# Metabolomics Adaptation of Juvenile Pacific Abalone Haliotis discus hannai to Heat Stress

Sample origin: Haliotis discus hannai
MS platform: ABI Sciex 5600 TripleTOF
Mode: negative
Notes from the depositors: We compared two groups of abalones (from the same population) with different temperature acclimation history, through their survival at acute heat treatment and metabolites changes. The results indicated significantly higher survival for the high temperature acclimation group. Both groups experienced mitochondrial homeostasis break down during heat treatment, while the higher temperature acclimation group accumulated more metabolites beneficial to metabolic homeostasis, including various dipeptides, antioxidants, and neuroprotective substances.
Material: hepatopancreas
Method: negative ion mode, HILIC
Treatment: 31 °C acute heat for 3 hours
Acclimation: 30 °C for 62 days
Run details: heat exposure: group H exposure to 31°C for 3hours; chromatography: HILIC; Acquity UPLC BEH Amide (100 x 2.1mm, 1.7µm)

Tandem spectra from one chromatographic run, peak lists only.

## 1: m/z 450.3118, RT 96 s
big peaks (> 30 %):
122.9721 367.1969 124.0043
mid-size peaks (5–30 %):
61.9847 94.9835 113.0034 163.0159 172.9967 191.9936 225.0955 247.9926 288.0992 325.1844 326.0289 326.1735 358.0051 406.1794 414.2399 432.0051 433.0573 73.9853 79.9539 99.0472 116.0185 125.0094 291.1653 302.0486 303.1242 304.0130 317.1182 330.1168 330.3696 332.2343 333.9886 335.0244 336.1366

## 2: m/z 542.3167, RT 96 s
big peaks (> 30 %):
303.2319
mid-size peaks (5–30 %):
122.9767 450.2895 124.0059 226.0199 417.0648 474.2446 512.2966 83.0097 163.0105 182.0168 194.0397 238.0558 245.9917 256.0505 259.2310 331.1772 342.0756 378.2032 396.0865 418.1331 443.0900 483.2136 510.1772 515.1951 524.1941 310.1300 315.0769 315.1892 315.9930 320.1937 327.2175 329.0886 332.0806 338.0045 344.1503

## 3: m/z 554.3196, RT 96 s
big peaks (> 30 %):
329.2492 122.9783 163.0195 281.0537 303.2417 510.2375
mid-size peaks (5–30 %):
61.9869 101.0192 140.9801 153.0030 240.1310 272.0658 275.2017 283.0291 285.2534 364.0235 390.0906 426.1947 430.1961 510.3708 536.1826 542.1704 542.3013 352.2900 362.2320 366.1958 368.0052 368.1427 368.9332 370.2408 374.1530 378.0693 378.2716 383.8403 386.9909 401.1396

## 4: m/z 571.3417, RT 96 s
big peaks (> 30 %):
275.2064
mid-size peaks (5–30 %):
253.0931 122.9767 96.9591 152.9977 487.2689 489.2718 491.2601 527.2681 533.2579 554.2690
small peaks (≤ 5 %):
59.0129 99.0137 116.9254 117.9229 124.9749 163.0105 231.2065 235.0752 281.0490 282.0512 329.2620 334.1633 460.2262 474.2415 485.2206 497.1615 499.1626 509.2191 510.2057 531.1960 535.2783 553.1943 386.1261 416.2616 425.1828

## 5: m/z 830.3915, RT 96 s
big peaks (> 30 %):
533.2579
mid-size peaks (5–30 %):
275.2064 489.2749 122.9736 377.1763 487.2347 571.1162 571.2271 588.1611 79.9514 111.0149 119.0364 140.9851 150.0036 163.0195 167.0362 207.0128 214.0658 224.0089 226.0220 531.1701 531.5847 533.4040 535.2296 543.0379 544.2240 546.5607 548.1487 553.2934 570.9114 583.7321 591.1982 600.1948 605.0971 640.1274 644.2834

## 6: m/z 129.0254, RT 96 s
big peaks (> 30 %):
67.0220 41.0076 55.0215 79.9627 87.0066
mid-size peaks (5–30 %):
43.0215 57.9768 69.0026 81.9580 84.9413

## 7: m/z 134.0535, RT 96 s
big peaks (> 30 %):
107.0371 80.9661
mid-size peaks (5–30 %):
79.9552 92.0240 65.0170 101.9294
small peaks (≤ 5 %):
40.0086 41.0157 41.9981 52.0066 63.9663 68.0278 88.0202 90.0129 100.9246 106.0435

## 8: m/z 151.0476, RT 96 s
big peaks (> 30 %):
61.9869 59.0150
mid-size peaks (5–30 %):
41.9981 43.0021 80.9687 107.0531 108.0207
small peaks (≤ 5 %):
45.9959 77.0455 79.9539 81.9504 92.0240 93.0337 122.0373 123.0438 136.0155 41.0040 45.0016 63.9618 64.9604 69.0003 78.9893 83.0302 96.9591 105.0329 108.9722 118.9000 120.0336 121.0395 133.0198 149.0705

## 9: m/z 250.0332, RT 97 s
big peaks (> 30 %):
203.0228 79.9589 80.9649
mid-size peaks (5–30 %):
175.0340 41.9981 59.0150 61.9902 122.9736 124.0059 191.0212 204.0352 93.0351 94.9835 96.9577 98.0219 106.9847 110.0310 113.0273 125.9666 136.0303 138.0026 142.0484 146.0235 150.0260 152.0068 155.0838 161.0464 165.0064 174.0204 178.0514 202.0248 234.1174 234.9955 71.9936 179.0429 180.0126

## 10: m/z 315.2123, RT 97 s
big peaks (> 30 %):
122.9736 59.0150 169.0931 255.2349 271.2042 79.9552 113.0348 243.1851
mid-size peaks (5–30 %):
41.9981 61.9880 71.0227 80.9623 94.9822 119.0487 121.0643 124.0074 130.0687 134.0559 222.1220 223.0361 297.2467 313.2362 45.0025 74.9932 133.0604 141.1387 149.0310 152.0345 154.9543 159.0854 160.0884 161.0857 171.0761 173.0355 177.0665 178.0496

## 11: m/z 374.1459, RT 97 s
big peaks (> 30 %):
219.0185 80.9649 79.9577
mid-size peaks (5–30 %):
220.0346 134.0478 122.9752 59.0150 61.9924 124.0074 166.0225 228.0102 255.2281 315.2516
small peaks (≤ 5 %):
74.0240 107.0356 115.0789 116.9254 124.9717 128.9939 138.0240 169.1059 176.0301 191.0173 202.0927 211.9819 218.0089 226.1129 232.0363 271.2089 285.1704 294.1053 297.2419 301.0359 315.1118 316.0780 324.0881

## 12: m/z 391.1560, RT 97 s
big peaks (> 30 %):
216.0897 244.0866
mid-size peaks (5–30 %):
122.9767 298.0905 59.0118 80.9611 124.0106 229.0576 341.0990
small peaks (≤ 5 %):
61.9891 153.9832 193.1285 201.0712 219.0143 254.9364 265.0740 266.0473 271.0075 279.0547 291.1892 353.2296 355.2504 359.1041 94.9808 97.0310 114.0260 153.0655 155.0540 163.0177 169.0876 171.1000 173.1372 190.0319 214.0740 217.1238 220.0262
